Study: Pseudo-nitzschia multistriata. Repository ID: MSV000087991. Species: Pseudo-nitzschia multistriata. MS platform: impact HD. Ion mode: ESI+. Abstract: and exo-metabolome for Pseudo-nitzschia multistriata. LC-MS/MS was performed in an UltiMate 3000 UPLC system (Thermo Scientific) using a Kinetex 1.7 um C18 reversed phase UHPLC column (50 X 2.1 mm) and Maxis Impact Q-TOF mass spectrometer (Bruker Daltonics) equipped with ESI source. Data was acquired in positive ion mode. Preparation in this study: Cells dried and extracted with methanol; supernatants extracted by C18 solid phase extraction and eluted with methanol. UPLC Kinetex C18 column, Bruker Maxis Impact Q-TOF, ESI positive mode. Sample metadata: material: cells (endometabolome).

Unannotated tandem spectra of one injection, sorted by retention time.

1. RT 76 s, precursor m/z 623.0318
331.943 116
393.962 207
413.970 134
415.965 133
455.981 183
475.989 224
477.984 376
540.004 886
558.014 339
623.032 999

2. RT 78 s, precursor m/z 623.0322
331.942 106
393.962 202
413.969 137
415.965 125
455.982 205
475.988 189
477.985 407
540.003 916
558.014 324
623.032 999

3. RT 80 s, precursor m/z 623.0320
393.962 238
413.968 161
415.966 141
455.983 243
475.988 274
477.985 394
540.004 975
541.007 147
558.014 354
623.032 999

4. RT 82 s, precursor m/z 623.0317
331.942 104
393.963 182
413.969 129
415.965 117
455.982 182
475.989 209
477.985 312
540.003 863
558.015 293
623.033 999

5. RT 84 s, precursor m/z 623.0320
331.941 102
393.962 181
413.971 142
415.966 112
455.981 159
475.989 180
477.985 339
540.004 865
558.015 319
623.032 999

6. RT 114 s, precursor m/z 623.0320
393.962 233
413.971 142
415.966 141
455.982 211
475.988 251
477.985 379
540.004 999
541.008 130
558.014 335
623.033 992

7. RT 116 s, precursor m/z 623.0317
393.963 193
413.969 174
415.965 136
455.982 200
475.989 215
477.984 336
540.003 893
541.008 113
558.015 344
623.032 999

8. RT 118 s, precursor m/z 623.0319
393.962 205
413.969 137
415.965 126
455.982 185
475.988 212
477.984 393
540.003 928
541.004 109
558.014 295
623.031 999

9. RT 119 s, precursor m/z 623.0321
331.941 129
393.962 256
413.969 141
415.966 134
455.982 163
475.989 215
477.984 390
540.003 999
558.014 350
623.032 991

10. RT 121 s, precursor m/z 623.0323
331.941 121
393.963 233
413.969 135
415.965 138
455.982 200
475.988 215
477.985 392
540.004 992
558.015 309
623.033 999

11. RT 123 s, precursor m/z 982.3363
84.991 90
127.006 50
145.022 401
163.036 467
325.102 999
326.103 154
327.098 53
487.162 76
649.246 54

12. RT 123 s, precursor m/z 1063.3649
127.006 61
145.022 333
163.034 358
289.083 76
325.101 999
326.100 136
487.163 215
488.156 42
811.285 42

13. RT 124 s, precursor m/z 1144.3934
145.022 317
163.034 293
289.074 44
325.101 999
326.104 197
451.145 51
487.158 274
622.038 40
649.218 82
811.266 40

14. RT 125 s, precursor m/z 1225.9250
84.990 40
127.007 105
145.021 416
163.034 309
289.080 45
325.100 999
326.105 140
487.162 325
649.216 118
811.281 45

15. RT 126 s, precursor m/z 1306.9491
145.022 156
163.033 109
289.075 88
325.102 999
326.104 139
487.163 332
488.169 55
649.222 143
650.227 82
811.275 61

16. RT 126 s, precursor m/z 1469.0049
145.021 319
163.036 228
289.077 101
325.102 999
326.101 164
487.163 376
488.166 122
649.218 235
650.212 106
811.281 94

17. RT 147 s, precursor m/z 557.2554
184.050 223
331.099 61
455.178 55
555.238 342
557.255 999

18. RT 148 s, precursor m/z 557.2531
104.073 124
137.067 65
167.046 62
184.052 124
259.064 51
263.146 52
395.193 50
455.195 87
555.239 705
557.258 999

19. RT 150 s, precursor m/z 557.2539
86.059 44
107.050 44
149.068 46
184.049 218
379.155 48
393.177 62
395.194 44
455.184 76
555.238 514
557.253 999

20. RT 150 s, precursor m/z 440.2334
86.060 43
95.051 43
104.074 137
109.071 80
123.010 67
124.970 108
137.028 49
184.049 999
239.130 49
440.233 84

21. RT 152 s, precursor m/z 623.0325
331.941 109
393.963 256
413.970 166
415.965 126
455.979 175
475.988 216
477.985 347
540.004 844
558.014 292
623.032 999

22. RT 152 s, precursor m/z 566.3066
86.058 37
104.072 204
124.969 34
135.049 37
184.049 999
185.052 85
199.013 39
278.131 38
548.297 149
566.299 58

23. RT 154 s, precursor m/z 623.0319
393.962 209
413.970 166
415.964 148
455.980 146
475.988 222
477.984 381
540.003 999
541.006 144
558.014 346
623.031 995

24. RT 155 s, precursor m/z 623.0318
393.963 188
413.969 148
415.965 130
455.982 181
475.988 222
477.984 358
540.003 951
541.004 112
558.014 297
623.031 999

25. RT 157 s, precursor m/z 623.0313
393.961 219
413.968 127
415.965 123
455.979 166
475.988 217
477.984 343
540.003 859
541.005 118
558.014 321
623.032 999

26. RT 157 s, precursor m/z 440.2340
86.059 147
91.017 80
104.073 171
109.068 64
124.968 119
184.050 999
185.053 90
257.158 100
422.226 56
440.231 63

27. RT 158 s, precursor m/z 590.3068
104.073 247
184.050 999
375.166 36
555.239 85
557.255 132
558.258 40
570.282 38
572.293 49
574.316 60
590.311 41

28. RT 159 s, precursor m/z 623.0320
393.962 186
413.968 153
415.965 155
455.983 185
475.989 201
477.984 367
540.004 985
541.008 137
558.015 337
623.031 999

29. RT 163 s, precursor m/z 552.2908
86.059 35
104.072 207
124.969 53
184.050 999
185.053 54
258.090 41
277.164 32
278.174 42
534.280 65
552.292 199

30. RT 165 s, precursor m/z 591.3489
184.050 108
233.113 128
278.175 999
279.179 230
